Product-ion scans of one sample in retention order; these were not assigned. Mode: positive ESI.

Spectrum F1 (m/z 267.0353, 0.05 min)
Large (above 20% of base peak)	73.0474, 91.0579, 229.0015, 252.9833, 265.0200, 267.0350
Medium (5-20%)	211.0266, 225.0424, 227.0224, 247.0121, 251.0045
Small (below 5%)	248.9887

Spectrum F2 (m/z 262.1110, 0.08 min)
Large (above 20% of base peak)	73.0475, 91.0580, 239.0952
Medium (5-20%)	221.0851

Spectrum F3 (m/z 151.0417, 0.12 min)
Large (above 20% of base peak)	67.0548, 73.0471, 75.0270, 75.0444, 81.0703, 91.0580, 95.0494, 95.0861, 100.9360, 105.0705, 109.0649, 109.1014, 123.0440, 123.0803, 151.0416

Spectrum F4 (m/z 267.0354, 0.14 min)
Large (above 20% of base peak)	73.0474, 91.0579, 229.0016, 252.9832, 265.0197, 267.0350
Medium (5-20%)	211.0276, 225.0424, 227.0221, 240.9464, 247.0127, 251.0040
Small (below 5%)	248.9888

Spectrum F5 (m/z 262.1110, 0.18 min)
Large (above 20% of base peak)	73.0475, 91.0578, 239.0950
Medium (5-20%)	217.8879, 221.0836

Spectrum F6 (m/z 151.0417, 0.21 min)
Large (above 20% of base peak)	63.9614, 64.0157, 67.0548, 73.0472, 75.0441, 81.0702, 91.0579, 93.0369, 93.0546, 95.0339, 95.0494, 95.0859, 100.9357, 105.0703, 109.0652, 109.1015, 123.0810, 151.0415

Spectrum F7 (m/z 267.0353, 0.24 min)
Large (above 20% of base peak)	73.0474, 91.0578, 229.0014, 252.9833, 265.0195, 267.0348
Medium (5-20%)	225.0425, 227.0220, 247.0127, 251.0045
Small (below 5%)	211.0271, 248.9889

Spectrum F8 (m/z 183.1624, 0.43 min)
Large (above 20% of base peak)	74.0970
Medium (5-20%)	57.0705, 113.9639, 131.9743, 155.9755
Small (below 5%)	72.9378, 95.0860, 132.9593

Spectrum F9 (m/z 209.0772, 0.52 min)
Large (above 20% of base peak)	158.0663, 176.0768, 186.0611, 204.0717
Medium (5-20%)	140.0557, 162.9938, 168.0506, 209.0775

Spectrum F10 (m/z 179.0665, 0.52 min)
Large (above 20% of base peak)	133.0347, 151.0452, 156.0506, 174.0611
Medium (5-20%)	115.0242, 174.0251, 179.0653

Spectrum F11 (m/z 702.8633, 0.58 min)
Large (above 20% of base peak)	90.9771, 158.9641, 226.9514
Medium (5-20%)	362.9260

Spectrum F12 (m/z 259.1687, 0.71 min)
Large (above 20% of base peak)	74.0971, 217.8032
Medium (5-20%)	184.0840, 244.1048
Small (below 5%)	71.9821, 171.1176

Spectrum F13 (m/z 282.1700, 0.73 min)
Large (above 20% of base peak)	282.1727
Medium (5-20%)	222.1516, 224.0906
Small (below 5%)	54.9341, 208.1339

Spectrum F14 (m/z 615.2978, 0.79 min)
Large (above 20% of base peak)	74.0970, 216.8522
Medium (5-20%)	245.1517, 259.1678, 303.3326

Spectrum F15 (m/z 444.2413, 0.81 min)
Large (above 20% of base peak)	74.0970
Medium (5-20%)	127.0389, 138.0544, 303.3212

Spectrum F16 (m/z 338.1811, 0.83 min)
Large (above 20% of base peak)	58.0658, 74.0606, 88.0762, 98.0606, 102.0554, 118.0865, 130.0866, 144.1019, 160.0969, 306.1554, 320.1707
Medium (5-20%)	57.0342, 59.0499, 70.0659, 74.0971, 75.0447, 83.0498, 84.0449, 85.0290, 86.0606, 87.0446, 99.0443, 100.0762, 101.0601, 112.0758, 115.0389, 116.0710, 126.0551, 129.0552, 131.0703, 142.0865, 146.0811, 165.0541, 173.0456, 174.1124, 288.1451

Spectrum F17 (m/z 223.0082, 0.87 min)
Large (above 20% of base peak)	170.9767, 208.9922
Medium (5-20%)	116.9669, 152.9656, 166.9827, 184.9934, 190.9822, 205.0986, 223.0092
Small (below 5%)	80.9455, 130.9827, 208.9696, 211.0087

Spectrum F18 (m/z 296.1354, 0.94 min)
Large (above 20% of base peak)	296.1386
Medium (5-20%)	74.0971, 83.0498, 88.0399, 264.1106
Small (below 5%)	58.0658, 70.0659, 84.0449, 85.0291, 94.0660, 126.0551, 138.0556, 222.0744, 237.0825, 278.1744, 279.0951

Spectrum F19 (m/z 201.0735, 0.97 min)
Large (above 20% of base peak)	201.0729
Medium (5-20%)	70.0655, 71.0499, 72.0445, 81.0337, 83.0495, 84.0449, 90.0550, 95.0494, 111.0442, 112.0772, 113.0599, 127.0582, 140.1070, 141.0548, 144.9974, 155.9742, 156.9828, 177.9558, 190.9850, 192.9628
Small (below 5%)	54.0535, 58.0606, 67.0547, 72.9375, 80.0051, 86.0972, 101.1227, 123.0443, 159.1146

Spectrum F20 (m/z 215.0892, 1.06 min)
Large (above 20% of base peak)	215.0885
Medium (5-20%)	55.9350, 72.0812, 74.0969, 84.0448, 86.0971, 90.9483, 95.0497, 97.0290, 114.0551, 116.0707, 118.9428, 125.0239, 126.0553, 136.9532, 156.0660, 170.0804, 198.1128
Small (below 5%)	69.0341, 72.9379, 96.0460, 99.0920, 116.0533, 123.0073, 190.0050

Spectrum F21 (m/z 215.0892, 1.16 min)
Large (above 20% of base peak)	215.0889
Medium (5-20%)	55.9351, 70.0657, 72.9377, 74.0969, 90.9483, 97.0285, 99.0918, 111.0438, 113.9639, 114.0550, 116.0709, 126.0551, 156.0659, 198.1120
Small (below 5%)	66.9855, 84.0447, 118.1200

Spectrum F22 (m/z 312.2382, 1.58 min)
Large (above 20% of base peak)	74.0970
Medium (5-20%)	57.0706

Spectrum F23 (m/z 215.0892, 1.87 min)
Large (above 20% of base peak)	215.0886
Medium (5-20%)	67.0549, 70.0654, 74.0969, 84.0812, 85.0289, 86.0967, 93.0705, 95.0497, 109.0650, 111.0442, 123.0432, 125.0587, 131.0858, 151.0751, 159.0807, 159.1162, 168.0356, 169.0851, 169.1007

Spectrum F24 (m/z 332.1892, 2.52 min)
Large (above 20% of base peak)	212.1283, 314.1785, 332.1876
Medium (5-20%)	74.0971, 126.0552, 144.0659, 154.1227, 254.1569, 272.1675
Small (below 5%)	61.0113, 72.0814, 80.0501, 81.0704, 84.0452, 88.0400, 93.0704, 103.0580, 105.0701, 107.0856, 109.1014, 131.0854, 133.1016, 138.0550, 152.1069, 158.0815, 170.0813, 184.0970, 188.1440, 198.1131, 216.1386, 223.7844, 251.0918, 264.1409, 266.1757, 314.1105

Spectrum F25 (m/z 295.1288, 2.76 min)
Large (above 20% of base peak)	105.0699, 124.0758, 133.0647, 133.1014, 135.0804, 145.1011, 147.0805, 149.0960, 159.1168, 161.0960, 163.0752, 165.0665, 175.0748, 177.0907, 189.0543, 189.0899, 203.0710, 203.1066, 217.0857, 218.0793, 231.0996, 235.1052, 245.1274, 249.1186, 263.1057, 263.1392, 277.1172, 295.1275
Medium (5-20%)	69.0341, 93.0704, 109.0647, 131.0855, 161.0593, 207.0650, 250.1071, 277.1559

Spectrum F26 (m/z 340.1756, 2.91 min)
Large (above 20% of base peak)	74.0971, 88.0398, 166.1227, 175.1117, 203.1068, 322.1297, 340.1718
Medium (5-20%)	70.0658, 80.0501, 95.0861, 101.0598, 110.0605, 133.1016, 138.0912, 140.0707, 147.0804, 174.0913, 179.1056, 202.1231, 219.8503, 220.0984, 220.1333, 230.0829, 230.1178, 234.1122, 248.1284, 262.1082, 262.1424, 266.1389, 276.1232, 280.1186, 280.1548, 290.1024, 304.1191, 308.1125, 322.1663

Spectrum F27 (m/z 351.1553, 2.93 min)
Large (above 20% of base peak)	111.0443, 173.0961, 201.0905, 259.0977, 305.1030, 319.1288, 333.0971, 333.1431, 351.1530
Medium (5-20%)	69.0340, 83.0496, 137.0602, 145.1014, 157.1015, 159.0805, 161.0958, 164.0703, 185.0965, 187.0757, 199.0752, 199.1112, 213.0906, 215.1073, 217.0855, 217.1226, 227.1067, 231.1021, 245.0822, 273.0786, 273.1169, 277.1132, 287.0946, 287.1292, 291.1317, 301.1175, 305.1456

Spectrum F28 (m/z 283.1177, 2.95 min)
Large (above 20% of base peak)	83.0496, 89.0603, 93.0702, 95.0494, 97.0652, 105.0701, 107.0859, 109.0650, 111.0442, 119.0859, 121.0649, 131.0859, 133.1013, 135.0803, 137.0601, 147.0805, 149.0596, 149.0959, 159.0801, 161.0598, 163.0748, 165.0906, 173.0963, 177.0544, 177.0904, 187.0755, 191.0699, 191.1061, 201.0902, 205.0866, 217.8641, 219.1007, 237.1127, 265.1150, 268.9781, 283.1136

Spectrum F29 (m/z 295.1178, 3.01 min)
Large (above 20% of base peak)	69.0341, 95.0497, 105.0701, 119.0856, 131.0859, 133.1014, 135.0802, 143.0856, 145.1010, 147.0808, 149.0597, 157.1011, 159.0804, 159.1167, 161.0592, 161.0957, 163.0752, 165.0660, 171.0807, 173.0963, 175.0739, 175.1118, 177.0912, 185.0957, 189.0544, 189.0905, 203.1040, 207.1023, 217.0874, 231.1001, 235.1005, 249.1117, 263.1029, 263.1396, 277.1156, 277.1541

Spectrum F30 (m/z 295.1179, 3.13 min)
Large (above 20% of base peak)	84.0811, 109.0651, 119.0856, 121.0648, 124.0761, 131.0855, 143.0854, 145.1013, 147.0806, 159.0805, 159.1168, 161.0963, 163.0753, 172.0968, 173.0958, 175.0750, 175.1122, 177.0902, 189.0540, 189.0905, 189.1263, 190.0872, 190.1230, 203.0689, 203.1057, 204.1023, 208.0971, 217.0847, 231.1012, 235.1060, 249.1152, 250.1070, 263.1028, 277.1117, 277.1541, 278.1025

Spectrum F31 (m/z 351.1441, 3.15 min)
Large (above 20% of base peak)	74.0971, 95.0497, 111.0443, 119.0856, 145.1014, 147.0803, 157.1011, 159.0804, 164.0704, 173.0966, 175.0758, 185.0959, 187.0758, 189.0912, 199.0758, 199.1118, 203.0704, 213.0905, 215.1066, 216.8810, 217.0860, 231.1031, 241.0875, 241.1224, 245.0820, 245.1191, 259.0989, 269.1165, 273.1161, 287.0935, 287.1321, 291.1310, 305.1051, 305.1447, 319.1285, 333.1418

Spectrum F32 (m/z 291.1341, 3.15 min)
Large (above 20% of base peak)	259.1075, 291.1328
Medium (5-20%)	105.0703, 119.0859, 131.0857, 143.0857, 145.0647, 145.1013, 147.0804, 157.1012, 159.0798, 159.1173, 161.0594, 161.0961, 171.0810, 171.1166, 173.0961, 175.0756, 175.1116, 185.0960, 189.0896, 199.0762, 199.1122, 201.0915, 203.0695, 203.1046, 217.0846, 217.1231, 227.1064, 231.0657, 231.1043, 245.0825, 245.1214, 246.1123, 263.1377, 273.1207

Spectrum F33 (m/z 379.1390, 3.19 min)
Large (above 20% of base peak)	69.0341, 74.0971, 119.0860, 137.0599, 157.1010, 159.0804, 173.0965, 175.0759, 185.0962, 199.1124, 203.1071, 213.0916, 215.1070, 217.0864, 225.1279, 227.1073, 231.1020, 241.0867, 243.1020, 245.1177, 255.1033, 259.0967, 269.1172, 271.1341, 273.0771, 273.1149, 287.0948, 287.1327, 297.1135, 301.1131, 315.1258, 333.1381, 347.1223, 347.1642, 361.1348, 379.1437

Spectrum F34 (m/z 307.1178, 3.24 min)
Large (above 20% of base peak)	95.0494, 107.0859, 109.0649, 119.0859, 124.0758, 131.0856, 135.0806, 143.0858, 145.0647, 145.1012, 157.1011, 159.0805, 159.1169, 161.0598, 161.0961, 173.0962, 175.1123, 177.0917, 187.0749, 187.1118, 189.0911, 191.1065, 201.0907, 203.1068, 215.0701, 215.1065, 219.0987, 229.0867, 243.1019, 247.1025, 247.1428, 261.1142, 275.1018, 275.1398, 289.1153, 289.1519

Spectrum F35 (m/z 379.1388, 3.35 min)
Large (above 20% of base peak)	69.0341, 74.0971, 95.0499, 109.0653, 123.0804, 157.1014, 159.0809, 161.0598, 171.1166, 173.0962, 175.0758, 185.0957, 199.1121, 201.0915, 213.0915, 227.1069, 229.0862, 241.0862, 241.1228, 255.1026, 259.0997, 269.1176, 273.1144, 287.0936, 287.1305, 297.1124, 301.0727, 301.1099, 315.1255, 319.1263, 333.1381, 347.1200, 347.1601, 361.1306, 361.1730, 379.1431

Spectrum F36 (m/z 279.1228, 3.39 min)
Large (above 20% of base peak)	105.0704, 109.0650, 119.0856, 131.0857, 133.1011, 135.0803, 143.0854, 145.0650, 145.1015, 147.0804, 147.1165, 149.0596, 159.0805, 159.1171, 161.0959, 163.0753, 163.1118, 173.0601, 173.0960, 175.0759, 177.0898, 187.0744, 187.1122, 190.1223, 191.0687, 191.1063, 201.0902, 205.0840, 205.1204, 215.1061, 219.0620, 219.1028, 233.0808, 233.1184, 261.0838, 261.1178

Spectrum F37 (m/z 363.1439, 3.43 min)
Large (above 20% of base peak)	69.0342, 74.0970, 107.0861, 109.0652, 143.0857, 157.1014, 159.0804, 173.0966, 175.0751, 183.1162, 185.0962, 187.1119, 197.0962, 199.1117, 201.0905, 211.1121, 213.0914, 215.0700, 215.1071, 217.7791, 225.0915, 229.0848, 229.1228, 239.1070, 243.1023, 257.1178, 271.0985, 271.1345, 299.1281, 303.0887, 303.1287, 317.1042, 317.1423, 331.1255, 345.0999, 345.1422

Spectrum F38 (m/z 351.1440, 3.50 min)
Large (above 20% of base peak)	69.0341, 135.0806, 143.0853, 145.1011, 157.1011, 159.0806, 161.0964, 163.0756, 164.0705, 171.1169, 173.0963, 175.0759, 185.0956, 187.1121, 189.0915, 199.0763, 199.1120, 201.0891, 203.0704, 203.1062, 213.0912, 217.0859, 227.1077, 231.1030, 241.1228, 245.0819, 245.1157, 259.0993, 259.1339, 269.1167, 273.1162, 287.1284, 291.1286, 305.1377, 319.1288, 333.1404

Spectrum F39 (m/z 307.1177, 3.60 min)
Large (above 20% of base peak)	105.0698, 119.0856, 131.0857, 133.1011, 135.0802, 143.0859, 145.1012, 147.0805, 157.1012, 159.0806, 159.1167, 161.0961, 171.1169, 173.0962, 175.0746, 177.0909, 185.0960, 187.0749, 187.1118, 189.0912, 191.1066, 201.0906, 201.1273, 215.0699, 215.1064, 219.0988, 229.0835, 233.1175, 243.1022, 247.1000, 261.1137, 262.1429, 265.1161, 275.1037, 275.1388, 289.1135

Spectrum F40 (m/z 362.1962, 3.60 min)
Large (above 20% of base peak)	74.0970, 300.1959, 316.1909, 362.1949
Medium (5-20%)	81.0703, 124.1123, 135.0808, 140.1434, 179.0702, 272.2000, 318.2064
Small (below 5%)	57.0705, 95.0857, 105.0704, 107.0859, 109.0648, 112.1122, 119.0856, 124.0758, 133.0647, 133.1005, 137.0595, 151.0753, 159.0804, 190.0863, 200.0369, 204.1018, 218.8603, 244.2051, 272.1682, 290.2101, 298.1441, 302.1039, 316.1219, 344.1100, 344.1535

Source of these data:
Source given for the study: environmental samples
Instrument: Q Exactive HF
Preparation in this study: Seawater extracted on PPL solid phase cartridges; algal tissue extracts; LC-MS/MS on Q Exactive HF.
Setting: kelp forest site 1
Material: seawater dissolved organic matter
Extract: PPL solid phase extraction
Water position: Benthos
Project: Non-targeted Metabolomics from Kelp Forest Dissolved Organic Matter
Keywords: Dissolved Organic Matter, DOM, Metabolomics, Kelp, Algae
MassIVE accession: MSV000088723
